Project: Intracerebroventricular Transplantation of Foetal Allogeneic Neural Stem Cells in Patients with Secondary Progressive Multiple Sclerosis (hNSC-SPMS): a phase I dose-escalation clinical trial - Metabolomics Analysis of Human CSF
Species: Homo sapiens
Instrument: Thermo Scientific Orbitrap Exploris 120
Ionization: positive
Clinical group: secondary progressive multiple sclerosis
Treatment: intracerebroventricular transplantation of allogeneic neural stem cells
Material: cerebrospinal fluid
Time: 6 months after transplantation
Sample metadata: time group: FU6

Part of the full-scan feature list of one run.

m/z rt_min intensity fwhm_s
328.916 0.06 1.3e5 6
116.524 0.06 1.1e5 5
181.988 0.06 1.0e5 8
296.038 0.06 9.6e4 7
285.894 0.06 9.3e4 4
113.030 0.06 6.8e4 6
264.873 0.06 6.5e4 5
300.055 0.06 5.3e4 8
224.465 0.06 5.0e4 2
72.937 0.06 4.6e4 2
221.985 0.06 4.6e4 7
196.994 0.06 4.5e4 6
503.158 0.06 4.1e4 5
74.096 0.07 6.5e5 3
180.990 0.07 3.5e5 8
167.999 0.07 2.6e5 7
259.029 0.07 6.7e4 6
100.932 0.07 5.6e4 5
277.860 0.07 4.8e4 8
224.992 0.07 4.2e4 7
120.027 0.07 4.0e4 4
154.967 0.07 2.4e5 7
86.006 0.07 1.1e5 6
97.969 0.07 9.4e4 5
78.500 0.07 5.6e4 4
191.001 0.07 5.5e4 8
96.010 0.07 4.8e4 5
127.980 0.07 4.4e4 2
119.536 0.07 4.1e4 4
122.964 0.07 3.9e4 3
282.883 0.07 3.9e4 2
200.000 0.08 1.6e5 8
181.996 0.08 9.3e4 3
125.964 0.08 5.4e4 8
290.887 0.08 5.2e4 7
172.991 0.08 5.0e4 2
286.892 0.08 4.9e4 6
101.060 0.08 4.8e4 2
246.862 0.08 4.8e4 4
128.019 0.08 4.5e4 2
109.524 0.08 4.2e4 5
115.964 0.08 3.1e5 33
85.029 0.08 4.9e4 6
127.972 0.08 4.6e4 3
141.015 0.08 4.0e4 2
226.954 0.08 4.5e4 20
296.538 0.08 4.0e4 8
170.488 0.09 9.7e4 8
119.029 0.09 8.7e4 1
83.086 0.09 5.4e4 16
130.086 0.09 4.6e4 31
95.086 0.09 4.0e4 7
105.520 0.10 2.5e5 5
156.991 0.10 1.9e5 20
141.983 0.10 5.4e4 17
466.817 0.11 6.2e4 12
249.593 0.11 4.3e4 5
68.993 0.11 4.7e5 2
467.801 0.11 7.2e4 12
98.016 0.12 8.9e4 4
78.500 0.12 5.5e4 5
213.185 0.12 3.9e4 8
163.984 0.12 4.1e4 6
485.812 0.14 6.2e4 22
448.117 0.14 4.8e4 31
353.266 0.14 4.8e4 28
152.951 0.14 4.6e4 29
120.027 0.14 4.5e4 15
68.993 0.15 4.3e5 2
119.029 0.15 7.5e4 3
357.067 0.17 4.0e4 18
68.993 0.17 3.8e5 11
112.520 0.17 9.7e4 9
101.012 0.18 9.6e4 4
356.069 0.20 4.0e4 26
104.071 0.20 4.4e4 22
292.376 0.22 1.1e5 23
259.402 0.22 5.7e4 3
102.509 0.22 7.2e4 17
98.016 0.22 6.9e4 7
101.012 0.23 9.8e4 5
187.959 0.23 4.1e4 4
87.505 0.24 4.4e4 4
89.002 0.24 4.9e4 2
119.029 0.25 6.4e4 3
155.993 0.25 4.9e4 3
187.959 0.26 4.1e4 4
119.029 0.28 5.5e4 3
78.500 0.28 4.4e4 2
169.977 0.29 4.5e4 28
112.520 0.29 7.8e4 11
90.507 0.30 6.9e5 19
255.376 0.30 7.7e4 23
89.002 0.30 4.2e4 4
275.889 0.31 1.2e5 21
155.993 0.31 4.7e4 5
98.016 0.32 5.0e4 8
115.076 0.33 4.0e4 31
163.940 0.33 4.0e4 24
101.012 0.34 1.0e5 8
258.886 0.34 4.4e4 22
120.027 0.35 4.6e4 7
114.017 0.35 4.1e4 3
149.956 0.35 1.8e5 23
236.939 0.35 6.1e4 23
303.884 0.35 1.4e5 24
211.133 0.35 4.1e4 8
227.983 0.36 4.5e4 24
177.967 0.39 4.3e4 25
266.884 0.42 7.6e4 15
100.513 0.42 5.7e4 14
187.960 0.42 4.4e4 15
174.977 0.43 4.2e4 24
75.100 0.43 4.2e4 4
159.962 0.43 7.4e4 26
217.003 0.43 4.1e4 25
87.506 0.45 4.1e4 7
101.012 0.47 7.5e4 3
159.965 0.47 1.0e5 24
119.029 0.49 8.0e4 16
109.101 0.50 3.9e4 9
112.520 0.51 5.5e4 6
160.972 0.51 4.0e4 4
87.092 0.52 5.1e4 25
101.012 0.53 6.4e4 2
114.017 0.53 4.9e4 6
75.100 0.54 4.3e4 6
101.012 0.55 7.6e4 4
119.029 0.56 5.6e4 2
97.515 0.57 7.7e5 9
202.228 0.57 6.7e5 1
110.522 0.57 2.2e5 4
188.212 0.57 8.3e4 1
101.618 0.58 3.5e5 2
71.529 0.58 4.6e5 1
97.053 0.58 1.9e5 1
129.019 0.58 1.6e5 2
82.040 0.59 2.8e5 3
271.916 0.59 1.1e5 1
91.028 0.59 3.4e5 2
110.542 0.59 3.2e5 2
296.965 0.59 2.1e5 2
92.522 0.59 1.4e5 2
245.995 0.59 1.1e5 2
232.923 0.59 1.0e5 2
111.558 0.59 1.0e5 2
216.951 0.59 1.0e5 2
79.520 0.59 1.0e5 1
288.956 0.59 9.8e4 2
115.050 0.59 9.5e4 2
90.028 0.59 8.9e4 2
114.558 0.59 7.4e4 2
103.552 0.60 7.0e5 2
103.053 0.60 5.5e5 1
103.055 0.60 5.4e5 2
167.013 0.60 5.3e5 2
71.531 0.60 5.1e5 2
244.947 0.60 4.7e5 2
143.997 0.60 4.7e5 2
85.045 0.60 4.4e5 2
239.967 0.60 4.4e5 2
97.552 0.60 3.7e5 3
139.527 0.60 3.6e5 2
97.053 0.60 3.6e5 2
218.157 0.60 3.5e5 2
99.531 0.60 3.5e5 2
75.032 0.60 2.9e5 2
97.055 0.60 2.7e5 2
104.542 0.60 2.7e5 2
257.977 0.60 2.2e5 2
119.014 0.60 1.8e5 2
250.960 0.60 1.7e5 2
103.561 0.60 1.6e5 2
84.960 0.60 1.5e5 1
165.051 0.60 1.4e5 2
90.045 0.60 1.4e5 2
286.026 0.60 1.4e5 2
128.520 0.60 1.4e5 2
270.031 0.60 1.3e5 2
111.060 0.60 1.2e5 2
284.580 0.60 1.1e5 1
140.028 0.60 1.1e5 2
130.522 0.60 1.0e5 2
221.618 0.60 9.9e4 2
354.082 0.60 9.8e4 2
253.944 0.60 8.7e4 2
177.051 0.60 8.1e4 2
134.989 0.60 7.8e4 2
303.027 0.60 7.6e4 2
187.096 0.60 6.4e4 4
141.051 0.60 6.7e5 2
103.053 0.60 6.0e5 2
218.984 0.60 5.3e5 2
280.063 0.60 3.5e5 2
118.035 0.60 3.4e5 2
273.949 0.60 3.3e5 2
233.618 0.60 3.2e5 2
147.025 0.60 2.8e5 2
95.546 0.60 2.6e5 2
134.045 0.60 2.4e5 2
103.548 0.60 2.4e5 2
109.561 0.60 2.0e5 2
92.541 0.60 2.0e5 2
88.023 0.60 1.8e5 2
91.545 0.60 1.6e5 1
281.062 0.60 1.4e5 2
80.532 0.60 1.4e5 2
471.208 0.60 1.3e5 2
400.939 0.60 1.2e5 2
87.534 0.60 1.2e5 2
260.010 0.60 1.1e5 2
161.029 0.60 1.1e5 2
86.993 0.60 1.0e5 1
424.956 0.60 9.5e4 2
177.024 0.60 9.4e4 1
269.011 0.60 9.3e4 2
174.025 0.60 7.7e4 2
85.545 0.60 7.1e4 1
146.030 0.61 7.2e5 2
170.041 0.61 5.4e5 2
168.051 0.61 4.7e5 2
261.006 0.61 4.1e5 2
284.021 0.61 3.5e5 2
103.543 0.61 3.2e5 2
92.540 0.61 2.4e5 2
156.051 0.61 2.4e5 2
242.623 0.61 2.3e5 2
448.291 0.61 2.3e5 26
317.072 0.61 2.2e5 2
156.014 0.61 2.1e5 2
80.034 0.61 1.9e5 2
93.039 0.61 1.9e5 2
78.037 0.61 1.9e5 1
195.061 0.61 1.9e5 2
142.035 0.61 1.8e5 2
423.955 0.61 1.7e5 2
263.003 0.61 1.4e5 1
282.031 0.61 1.4e5 2
182.962 0.61 1.3e5 2
227.944 0.61 1.3e5 2
284.080 0.61 1.3e5 2
98.053 0.61 1.2e5 1
242.995 0.61 9.9e4 2
257.941 0.61 9.4e4 2
231.035 0.61 9.2e4 2
476.322 0.61 9.0e4 7
141.027 0.61 8.8e4 2
149.597 0.61 8.6e4 2
202.971 0.61 8.5e4 2
246.945 0.61 7.4e4 3
355.980 0.61 7.3e4 1
113.040 0.61 7.3e4 2
283.026 0.61 6.8e4 2
124.041 0.61 5.3e5 2
98.035 0.61 2.4e5 2
76.039 0.61 1.9e5 2
243.054 0.61 1.9e5 1
107.040 0.61 1.7e5 2
129.015 0.61 1.6e5 2
172.045 0.61 1.6e5 2
103.051 0.61 1.5e5 2
122.537 0.61 1.2e5 2
130.159 0.61 1.1e5 2
140.056 0.61 9.8e4 2
164.067 0.61 9.4e4 2
245.947 0.61 9.0e4 2
172.039 0.61 8.5e4 2
340.917 0.61 7.8e4 2
239.016 0.61 7.6e4 2
341.924 0.61 4.7e4 2
74.096 0.62 8.1e5 3
84.045 0.62 3.4e5 2
87.081 0.62 2.4e5 2
133.097 0.62 2.3e5 1
325.089 0.62 2.2e5 1
114.073 0.62 1.6e5 1
108.073 0.62 1.3e5 2
116.071 0.62 1.3e5 2
267.020 0.62 8.2e4 2
130.086 0.62 3.1e5 2
286.958 0.62 2.4e5 2
309.974 0.62 1.5e5 2
140.526 0.62 1.2e5 2
311.972 0.62 1.1e5 2
337.970 0.62 7.3e4 2
268.961 0.62 7.0e5 2
156.077 0.62 5.2e5 3
291.976 0.62 4.4e5 1
404.923 0.62 3.0e5 1
250.950 0.62 2.9e5 1
215.088 0.62 1.1e5 1
454.912 0.63 7.7e5 1
522.900 0.63 7.0e5 2
590.887 0.63 6.1e5 2
140.068 0.63 5.5e5 2
177.996 0.63 2.8e5 2
472.911 0.63 2.4e5 1
660.873 0.63 1.5e5 1
358.930 0.63 1.3e5 2
334.915 0.63 1.3e5 1
931.826 0.63 1.1e5 2
305.057 0.63 9.4e4 1
160.181 0.63 8.3e4 2
726.862 0.63 7.9e5 2
714.863 0.63 4.9e5 1
782.850 0.63 4.5e5 2
918.825 0.63 3.5e5 2
749.358 0.63 3.2e5 1
817.346 0.63 2.5e5 1
304.894 0.63 2.4e5 2
426.917 0.63 1.9e5 1
681.370 0.63 1.9e5 2
885.333 0.63 1.7e5 1
470.890 0.63 1.3e5 1
372.882 0.63 1.3e5 2
908.330 0.63 1.1e5 1
538.877 0.63 1.1e5 2
236.907 0.63 1.0e5 1
205.958 0.64 3.9e5 2
850.838 0.64 3.6e5 2
589.885 0.64 1.8e5 1
722.852 0.64 1.7e5 1
840.342 0.64 1.2e5 2
919.327 0.64 1.2e5 1
402.903 0.64 1.2e5 2
263.056 0.64 8.4e4 1
412.094 0.64 7.8e4 1
952.819 0.64 7.7e5 2
623.879 0.64 7.5e5 2
794.349 0.64 6.2e5 1
828.343 0.64 5.7e5 1
220.935 0.64 5.4e5 2
658.374 0.64 5.0e5 1
896.330 0.64 4.2e5 1
169.095 0.64 3.9e5 2
356.910 0.64 3.9e5 2
381.298 0.64 3.1e5 4
764.833 0.64 3.1e5 2
327.052 0.64 3.1e5 2
903.816 0.64 2.5e5 1
259.064 0.64 2.3e5 2
531.014 0.64 2.2e5 1
599.002 0.64 2.1e5 1
152.947 0.64 1.9e5 2
646.876 0.64 1.9e5 2
971.804 0.64 1.8e5 1
915.814 0.64 1.6e5 1
383.204 0.64 1.5e5 4
954.819 0.64 1.5e5 1
870.324 0.64 1.3e5 1
156.042 0.64 1.3e5 3
802.836 0.64 1.3e5 1
953.321 0.64 1.3e5 1
277.214 0.64 1.0e5 2
541.121 0.64 9.0e4 2
413.091 0.64 6.0e4 1
929.822 0.65 8.2e5 1
846.825 0.65 7.8e5 1
650.851 0.65 7.2e5 1
726.362 0.65 7.0e5 1
941.322 0.65 6.0e5 1
601.384 0.65 5.6e5 1
699.854 0.65 5.0e5 1
767.842 0.65 4.9e5 1
424.897 0.65 4.9e5 2
560.872 0.65 4.1e5 2
854.813 0.65 4.0e5 1
835.829 0.65 3.8e5 2
628.858 0.65 3.7e5 2
696.846 0.65 3.2e5 2
937.810 0.65 2.7e5 1
922.801 0.65 2.5e5 1
298.187 0.65 2.3e5 2
463.027 0.65 2.1e5 1
790.838 0.65 2.1e5 1
440.869 0.65 2.1e5 2
337.075 0.65 1.7e5 3
708.170 0.65 1.6e5 4
700.355 0.65 1.6e5 1
863.337 0.65 1.4e5 1
666.362 0.65 1.4e5 1
467.102 0.65 1.2e5 2
203.223 0.65 1.2e5 3
734.977 0.65 1.2e5 1
540.888 0.65 1.0e5 2
576.844 0.65 1.0e5 1
644.832 0.65 9.8e4 1
185.115 0.65 8.1e4 2
223.094 0.65 7.3e4 1
582.863 0.65 7.9e5 1
270.978 0.65 7.3e5 2
310.913 0.65 7.2e5 1
718.838 0.65 6.8e5 1
191.077 0.65 6.7e5 2
786.825 0.65 6.6e5 1
174.938 0.65 5.5e5 1
293.209 0.65 5.2e5 4
185.042 0.65 4.9e5 3
365.193 0.65 4.5e5 4
492.884 0.65 4.4e5 2
